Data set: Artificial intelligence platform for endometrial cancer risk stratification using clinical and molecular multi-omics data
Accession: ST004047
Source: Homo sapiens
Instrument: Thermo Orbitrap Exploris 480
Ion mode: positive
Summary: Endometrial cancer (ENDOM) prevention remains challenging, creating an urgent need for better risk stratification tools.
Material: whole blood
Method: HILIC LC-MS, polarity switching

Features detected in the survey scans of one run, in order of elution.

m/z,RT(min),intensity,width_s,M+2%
494.360,3.52,2.3e6,3,-
786.600,3.52,1.9e6,7,-
975.677,3.54,5.6e6,5,-
110.186,3.54,4.7e6,3,-
1003.709,3.54,4.6e6,6,-
340.248,3.54,4.5e6,6,-
566.322,3.54,3.9e6,3,-
330.264,3.54,1.9e6,6,-
113.301,3.55,4.0e6,5,-
1037.655,3.57,3.5e6,7,-
113.077,3.57,2.8e6,4,-
552.402,3.58,5.8e6,3,-
1005.688,3.58,4.4e6,5,-
110.298,3.58,3.7e6,5,-
112.853,3.59,4.7e6,5,-
125.000,3.59,4.7e6,9,-
258.110,3.59,4.3e6,15,-
112.965,3.59,2.6e6,3,-
509.344,3.59,1.9e6,10,-
497.391,3.60,5.0e6,8,-
592.470,3.60,2.9e6,3,-
1022.713,3.62,5.5e6,11,-
538.386,3.62,4.5e6,5,-
113.412,3.62,1.9e6,3,-
1091.700,3.63,3.5e6,3,-
438.299,3.63,2.6e6,3,-
1087.670,3.63,2.5e6,4,-
184.068,3.63,2.1e6,5,-
131.093,3.63,2.0e6,3,-
560.311,3.64,5.6e6,5,-
188.070,3.64,4.6e6,6,-
566.321,3.64,4.0e6,3,-
367.140,3.64,3.6e6,10,-
247.144,3.64,3.2e6,11,-
1089.687,3.64,2.7e6,3,-
341.305,3.64,2.5e6,8,-
526.330,3.66,3.5e6,4,-
124.085,3.68,4.4e6,5,-
112.853,3.69,5.4e6,5,-
110.298,3.69,4.6e6,3,-
